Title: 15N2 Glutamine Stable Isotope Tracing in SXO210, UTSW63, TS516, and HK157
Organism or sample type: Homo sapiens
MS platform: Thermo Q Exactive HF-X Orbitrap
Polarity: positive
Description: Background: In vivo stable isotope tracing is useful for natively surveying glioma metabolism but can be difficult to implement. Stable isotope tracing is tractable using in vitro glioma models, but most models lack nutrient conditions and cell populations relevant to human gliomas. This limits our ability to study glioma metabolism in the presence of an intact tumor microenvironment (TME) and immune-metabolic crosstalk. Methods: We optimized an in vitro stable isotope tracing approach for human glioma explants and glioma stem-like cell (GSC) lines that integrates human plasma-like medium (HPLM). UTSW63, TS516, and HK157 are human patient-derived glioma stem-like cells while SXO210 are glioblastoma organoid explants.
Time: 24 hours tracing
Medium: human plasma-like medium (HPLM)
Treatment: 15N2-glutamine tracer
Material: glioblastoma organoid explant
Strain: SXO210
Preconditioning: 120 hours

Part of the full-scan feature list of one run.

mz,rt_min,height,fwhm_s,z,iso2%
119.086,1.10,2.7e7,5,1,-
91.054,1.10,9.3e6,5,-,-
244.190,1.10,3.8e6,5,-,-
336.325,1.10,3.2e6,6,1,-
107.085,1.10,2.9e6,5,-,-
208.169,1.10,2.0e6,6,-,-
198.185,1.10,2.0e6,9,-,-
118.065,1.10,1.9e6,6,-,-
81.070,1.10,1.9e6,5,-,-
109.101,1.10,1.8e6,8,-,-
463.331,1.10,1.8e6,5,1,-
876.801,1.10,1.7e6,5,-,-
132.076,1.10,1.7e6,5,-,-
191.143,1.10,1.5e6,3,-,-
415.211,1.12,8.8e7,7,1,2
432.237,1.12,2.7e7,7,1,3
663.453,1.12,1.4e7,7,1,16
536.164,1.12,7.2e6,6,1,22
209.153,1.12,4.9e6,5,-,-
399.250,1.12,4.6e6,10,1,-
788.296,1.12,3.9e6,6,1,-
437.193,1.12,3.7e6,6,1,-
135.080,1.12,3.3e6,7,-,-
354.336,1.12,3.2e6,7,1,-
281.138,1.12,3.2e6,8,-,-
95.085,1.12,3.0e6,8,-,-
267.171,1.12,2.3e6,9,-,-
356.279,1.12,2.2e6,14,1,-
352.320,1.12,2.1e6,8,-,-
122.081,1.12,2.0e6,10,-,-
98.984,1.12,1.7e6,15,-,-
680.480,1.12,1.5e6,8,1,-
376.259,1.14,1.2e7,10,1,-
444.331,1.14,8.0e6,10,1,-
576.409,1.14,7.7e6,12,1,9
620.435,1.14,6.6e6,14,-,-
453.167,1.14,5.9e6,7,1,-
393.285,1.14,4.2e6,10,1,-
708.488,1.14,3.3e6,12,1,-
504.353,1.14,1.7e6,16,-,-
228.196,1.16,1.6e7,11,-,-
532.383,1.16,8.8e6,12,1,5
488.357,1.16,7.8e6,14,1,-
400.305,1.16,4.7e6,12,1,-
548.378,1.16,1.7e6,17,1,-
592.404,1.16,1.7e6,14,-,-
460.326,1.16,1.7e6,16,-,-
752.516,1.17,2.5e6,9,-,-
774.543,1.19,3.5e6,23,-,-
621.439,1.19,2.5e6,12,1,-
781.593,1.19,2.1e6,28,-,-
615.455,1.19,1.6e6,9,2,-
816.588,1.19,1.4e6,12,1,-
820.620,1.21,3.3e6,16,1,-
229.199,1.21,1.8e6,15,-,-
794.605,1.23,2.2e7,19,1,-
776.558,1.23,6.4e6,27,1,-
836.616,1.23,4.3e6,17,1,-
84.620,1.23,3.9e6,27,-,-
818.605,1.23,3.3e6,18,1,-
832.584,1.23,2.5e6,18,1,-
772.620,1.23,2.4e6,22,-,-
804.552,1.23,2.0e6,17,-,-
225.192,1.23,1.8e6,10,-,-
770.565,1.23,1.5e6,8,-,-
84.508,1.25,1.9e7,7,-,-
792.589,1.25,9.9e6,17,1,-
834.600,1.25,4.4e6,19,1,-
838.631,1.25,3.0e6,18,1,-
772.584,1.25,1.5e6,25,-,-
782.569,1.27,1.1e8,17,1,29
758.570,1.27,7.8e7,19,1,-
786.600,1.27,6.4e7,20,1,-
810.600,1.27,5.0e7,18,1,20
788.616,1.27,4.8e7,26,1,11
808.584,1.27,3.0e7,17,1,-
806.569,1.27,1.2e7,17,1,-
84.619,1.27,7.9e6,16,-,-
768.589,1.27,7.5e6,20,1,-
780.553,1.27,6.7e6,16,1,-
746.605,1.27,6.4e6,28,1,15
766.573,1.27,5.2e6,17,1,-
730.537,1.27,4.3e6,16,1,-
86.951,1.27,3.0e6,9,-,-
744.590,1.27,2.9e6,22,1,-
822.636,1.27,2.9e6,15,1,-
798.539,1.27,2.8e6,23,-,-
718.574,1.27,2.6e6,25,-,-
770.605,1.27,2.5e6,18,1,-
207.159,1.27,2.1e6,14,-,-
485.358,1.27,2.0e6,17,1,-
775.545,1.27,1.8e6,20,-,-
760.585,1.29,5.0e8,24,1,9
732.554,1.29,7.5e7,20,1,-
735.572,1.29,2.4e7,25,-,-
750.543,1.29,1.3e7,28,1,-
753.562,1.29,1.3e7,28,-,-
768.553,1.29,9.4e6,27,1,-
756.553,1.29,6.3e6,18,1,-
724.527,1.29,5.0e6,26,-,-
778.574,1.29,4.2e6,25,1,-
774.600,1.29,3.3e6,26,1,14
766.537,1.29,3.3e6,26,1,-
837.531,1.29,2.9e6,22,1,15
243.182,1.29,2.5e6,17,-,-
726.544,1.29,1.8e6,27,-,-
288.289,1.29,1.5e6,23,-,-
611.539,1.29,1.5e6,31,-,-
706.537,1.31,1.5e7,22,1,-
84.509,1.31,9.0e6,20,-,-
746.569,1.31,5.0e6,26,1,-
796.583,1.31,1.6e6,26,1,-
740.521,1.31,1.6e6,28,1,-
184.073,1.33,5.1e6,17,-,-
760.625,1.33,3.9e6,19,1,-
748.527,1.33,2.7e6,26,1,-
748.585,1.33,2.2e6,22,1,14
704.522,1.33,2.1e6,17,1,-
84.508,1.34,1.6e7,12,-,-
760.617,1.34,4.4e6,20,1,-
725.530,1.34,2.2e6,25,-,-
761.621,1.34,1.8e6,18,-,-
782.604,1.34,1.5e6,26,1,-
734.569,1.36,6.6e7,25,-,-
752.559,1.36,2.8e7,28,-,-
736.575,1.36,5.5e6,27,1,-
780.589,1.36,4.1e6,27,-,-
744.554,1.36,3.0e6,25,-,-
718.538,1.36,2.5e6,25,-,-
754.538,1.36,2.4e6,18,-,-
760.637,1.36,1.6e6,27,-,-
794.568,1.36,1.4e6,23,-,-
754.574,1.38,5.6e6,29,1,-
122.096,1.38,3.2e6,15,-,-
728.558,1.38,1.7e6,27,1,-
792.553,1.38,1.6e6,22,1,-
720.553,1.38,1.5e6,25,1,-
585.373,1.38,1.4e6,19,-,-
608.384,1.40,1.9e6,17,1,-
708.543,1.40,1.6e6,24,-,-
564.358,1.42,2.2e6,18,-,-
84.508,1.50,6.5e6,7,-,-
520.332,1.50,2.5e6,17,-,-
476.306,1.51,3.0e6,19,1,-
388.253,1.53,4.4e6,17,1,-
432.279,1.53,3.8e6,18,1,-
327.201,1.55,1.7e6,16,-,-
813.684,1.57,3.9e6,33,1,-
717.589,1.59,2.9e6,30,-,-
504.404,1.61,1.5e6,24,1,-
184.073,1.63,6.2e6,20,1,-
344.227,1.63,5.4e6,17,-,-
163.123,1.63,1.7e6,12,-,-
703.575,1.65,5.9e7,28,1,7
731.606,1.65,4.7e7,31,1,7
239.148,1.65,9.6e6,11,1,-
482.419,1.65,6.4e6,26,1,-
300.201,1.65,5.4e6,16,1,-
84.509,1.65,5.0e6,10,-,-
283.174,1.65,4.3e6,14,-,-
627.533,1.65,3.6e6,27,1,-
256.175,1.65,3.6e6,12,1,-
456.404,1.67,2.0e7,25,-,-
729.590,1.67,1.4e7,31,1,-
701.558,1.67,1.4e6,31,-,-
274.273,1.68,2.3e6,27,-,-
706.593,1.72,1.9e6,33,-,-
453.376,1.74,6.0e6,26,-,-
457.407,1.74,5.4e6,25,1,-
476.373,1.74,5.2e6,24,1,-
478.388,1.74,4.1e6,25,1,-
480.404,1.74,2.9e6,27,-,-
840.574,1.74,2.4e6,35,-,-
629.550,1.74,1.5e6,26,-,-
454.389,1.76,9.2e7,25,1,-
195.123,1.76,1.4e7,10,1,-
144.982,1.76,3.5e6,33,-,-
217.104,1.76,2.0e6,10,-,-
212.149,1.76,2.0e6,10,-,-
138.091,1.82,1.8e7,14,1,-
452.373,1.84,2.8e7,24,-,-
450.357,1.84,2.7e7,22,1,-
448.341,1.84,2.1e7,19,1,-
836.543,1.84,4.1e6,35,-,-
675.542,1.84,3.3e6,26,1,-
838.559,1.84,2.9e6,31,1,-
440.372,1.84,2.7e6,23,-,-
474.357,1.84,2.0e6,23,1,-
230.247,1.84,1.6e6,20,-,-
689.558,1.84,1.6e6,28,-,-
841.577,1.84,1.4e6,31,-,-
426.358,1.85,3.5e8,26,-,-
428.373,1.85,2.7e8,26,1,3
605.549,1.85,2.1e6,22,1,-
456.395,1.85,1.8e6,25,-,-
788.543,1.85,1.7e6,27,1,-
814.559,1.87,3.1e6,28,1,-
298.346,1.89,1.8e6,27,-,-
427.361,1.91,9.0e7,25,-,-
424.342,1.91,4.0e7,23,1,-
790.558,1.91,6.6e6,28,1,-
426.371,1.91,2.5e6,16,-,-
428.387,1.91,1.7e6,14,-,-
114.091,1.93,1.9e6,26,-,-
335.105,1.97,5.0e6,11,1,5
634.555,1.97,2.2e6,28,-,-
132.102,1.97,1.9e6,15,-,-
282.279,1.97,1.6e6,25,1,-
160.042,1.99,5.7e6,10,-,-
414.357,1.99,3.6e6,27,1,-
176.070,1.99,2.6e6,11,1,-
422.326,2.01,5.9e6,27,1,-
151.096,2.01,4.1e6,8,1,-
168.123,2.01,2.3e6,10,-,-
400.357,2.01,1.7e6,27,-,-
400.355,2.02,1.5e6,24,-,-
544.338,2.08,3.1e6,25,1,-
400.342,2.10,2.0e8,27,1,2
398.326,2.10,7.8e7,22,1,1
360.201,2.12,2.8e6,17,-,-
522.355,2.14,2.5e7,22,-,-
124.087,2.14,3.0e6,52,-,-
524.370,2.16,1.9e7,20,1,5
396.310,2.20,3.5e6,19,1,-
523.358,2.21,6.1e6,23,-,-
508.375,2.21,3.0e6,26,1,-
520.339,2.23,3.2e6,17,1,-
230.140,2.23,1.9e6,16,-,-
394.295,2.23,1.8e6,16,-,-
386.326,2.23,1.8e6,20,1,-
510.391,2.23,1.7e6,17,1,-
496.340,2.25,1.3e8,12,1,3
372.311,2.25,8.8e7,14,1,2
370.295,2.25,7.7e7,11,1,-
393.173,2.25,1.5e7,22,1,-
470.383,2.25,1.5e7,12,1,2
123.055,2.25,1.1e7,6,-,-
466.329,2.25,7.8e6,15,1,-
124.087,2.25,7.2e6,7,1,-
226.180,2.25,6.4e6,8,1,-
244.190,2.25,5.2e6,7,1,-
466.352,2.25,4.1e6,11,-,-
86.096,2.25,3.5e6,7,-,-
221.170,2.25,2.5e6,14,2,-
518.321,2.25,2.0e6,8,1,-
464.336,2.25,1.6e6,9,1,-
442.352,2.27,4.7e7,9,1,2
444.368,2.27,2.7e7,10,1,3
472.399,2.27,4.9e6,17,1,-
494.323,2.27,4.5e6,12,1,-
468.368,2.27,3.9e6,14,1,-
440.336,2.27,3.6e6,10,1,-
464.313,2.27,3.2e6,12,1,-
368.279,2.27,2.7e6,10,1,-
343.295,2.27,2.4e6,12,1,-
482.360,2.27,2.4e6,10,1,-
534.295,2.27,1.5e6,8,-,-
344.279,2.29,1.2e7,10,1,-
482.323,2.29,7.0e6,12,1,-
214.252,2.29,5.6e6,12,1,-
266.138,2.29,1.5e6,8,-,-
123.058,2.31,6.9e6,6,-,-
125.071,2.31,3.8e6,7,-,-
123.080,2.31,2.7e6,6,1,-
502.292,2.31,2.0e6,14,-,-
438.297,2.31,1.8e6,10,1,-
467.355,2.31,1.5e6,11,-,-
225.194,2.31,1.4e6,24,-,-
123.030,2.31,1.4e6,8,-,-
124.059,2.33,2.8e7,6,1,-
416.336,2.33,2.1e7,9,1,3
123.058,2.33,4.2e6,9,-,-
480.307,2.33,2.9e6,9,1,-
80.049,2.33,2.8e6,10,-,-
123.030,2.33,2.6e6,8,-,-
342.263,2.33,1.6e6,11,1,-
414.321,2.35,1.3e7,10,1,-
368.425,2.35,1.1e7,11,1,-
123.081,2.35,2.5e6,11,-,-
360.362,2.37,2.5e7,11,1,-
388.305,2.37,3.5e6,16,1,-
247.166,2.37,3.0e6,18,-,-
454.292,2.37,1.6e6,9,-,-
340.393,2.38,2.9e6,16,1,-
171.149,2.38,1.7e6,92,-,-
332.340,2.40,3.2e6,10,1,-
91.054,2.40,2.4e6,7,-,-
812.543,2.40,2.3e6,24,-,-
312.362,2.42,1.5e6,23,1,-
332.331,2.44,4.0e8,19,1,2
123.055,2.44,1.7e8,5,-,-
148.097,2.46,8.0e6,3,-,-
86.096,2.46,3.8e6,5,-,-
240.268,2.46,2.3e6,11,-,-
837.547,2.46,1.9e6,23,-,-
332.319,2.50,1.8e6,14,-,-
227.625,2.54,5.5e6,15,-,-
130.086,2.56,2.0e7,7,-,-
304.397,2.57,1.6e6,10,-,-
304.310,2.59,3.6e6,31,1,-
91.054,2.61,3.9e6,26,-,-
304.300,2.63,5.6e8,30,1,1
186.221,2.63,2.6e6,31,1,-
302.284,2.63,2.4e6,32,-,-
130.086,2.65,2.5e7,14,-,-
212.237,2.65,3.3e6,28,1,-
227.625,2.67,5.9e6,5,-,-
304.200,2.71,1.5e6,35,1,-
124.087,2.73,3.4e6,17,-,-
304.290,2.73,2.7e6,32,-,-
123.055,2.74,7.5e7,10,-,-
227.625,2.76,8.8e6,6,-,-
304.292,2.76,3.3e6,15,-,-
284.331,2.76,2.9e6,42,-,-
150.112,2.80,3.7e6,33,-,-
130.086,2.82,2.1e7,9,-,-
148.097,2.84,3.9e7,28,-,-
304.399,2.84,1.7e6,15,-,-
212.095,3.01,3.4e7,92,-,-
83.060,3.01,3.9e6,85,-,-
202.180,3.01,2.9e6,40,1,-
79.990,3.01,2.0e6,17,-,-
86.096,3.03,5.0e6,5,-,-
88.076,3.03,3.6e6,43,-,-
144.982,3.03,2.9e6,14,-,-
134.081,3.03,1.9e6,5,-,-
122.081,3.03,1.8e6,83,-,-
83.060,3.18,3.9e6,10,-,-
134.081,3.18,3.0e6,14,-,-
86.096,3.26,5.7e6,5,-,-
150.113,3.28,9.2e6,40,-,-
270.315,3.28,4.9e6,40,-,-
124.087,3.28,4.8e6,24,-,-
227.124,3.37,1.2e8,44,2,-
348.326,3.37,1.2e7,32,1,2
453.240,3.39,3.7e7,48,1,-
83.060,3.47,4.2e6,15,-,-
171.112,3.47,2.2e6,71,1,-
88.076,3.50,3.2e6,18,-,-
148.097,3.52,3.9e6,15,-,-
302.196,3.54,1.3e7,19,1,-
213.098,3.54,1.6e6,76,1,-
86.096,3.56,3.6e6,6,-,-
124.087,3.58,4.1e6,14,-,-
148.097,3.58,3.7e6,6,-,-
74.096,3.58,1.6e6,109,-,-
235.121,3.73,1.4e6,22,2,-
144.982,3.75,2.0e6,13,-,-
124.087,3.77,5.3e6,33,-,-
171.149,3.81,5.8e6,15,1,-
320.295,3.89,8.0e6,35,-,-
125.071,3.91,1.7e6,53,-,-
150.113,3.92,1.4e7,11,-,-
83.060,3.94,4.6e6,40,-,-
247.166,3.96,2.3e6,82,1,-
260.185,4.02,1.6e6,13,1,-
118.123,4.04,7.9e6,6,-,-
150.113,4.06,3.2e7,8,1,-
118.086,4.08,6.7e6,20,-,-
86.097,4.12,5.2e6,13,-,-
118.123,4.16,1.4e7,13,1,-
83.060,4.21,4.4e6,6,-,-
164.092,4.21,4.4e6,13,1,-
118.086,4.31,7.3e6,9,-,-
150.113,4.35,1.1e7,3,-,-
86.097,4.37,7.3e6,15,-,-
83.060,4.37,4.7e6,8,-,-
124.087,4.37,3.4e6,21,-,-
95.060,4.37,2.4e6,43,-,-
304.211,4.37,2.4e6,9,1,-
134.118,4.47,7.2e7,5,1,-
136.062,4.47,5.5e6,3,-,-
134.118,4.51,9.5e7,9,1,-
83.060,4.51,4.6e6,9,-,-
86.097,4.52,9.4e6,7,1,-
460.216,4.52,2.3e6,7,1,3
268.104,4.54,1.5e7,10,1,-
136.062,4.54,1.3e7,8,1,-
114.066,4.58,1.1e7,3,-,-
232.154,4.62,1.5e7,8,1,-
150.113,4.62,1.3e7,6,-,-
118.086,4.62,1.3e7,5,-,-
316.175,4.62,4.9e6,9,1,-
218.138,4.62,1.8e6,8,-,-
83.060,4.64,4.3e6,10,-,-
114.066,4.70,1.1e8,9,1,-
227.125,4.70,3.3e6,7,1,2
115.070,4.72,4.0e6,7,1,1
86.060,4.72,1.6e6,12,1,-
118.086,4.74,1.2e7,10,-,-
83.060,4.74,4.4e6,5,-,-
469.233,4.74,1.6e6,22,1,5
139.050,4.76,6.5e6,6,-,-
121.040,4.76,5.1e6,6,1,-
114.066,4.79,5.1e7,5,-,-
121.040,4.81,4.9e6,6,-,-
83.060,4.83,4.5e6,6,-,-
171.113,4.83,4.3e6,56,-,-
83.060,4.89,4.0e6,5,-,-
130.159,4.91,1.1e7,5,-,-
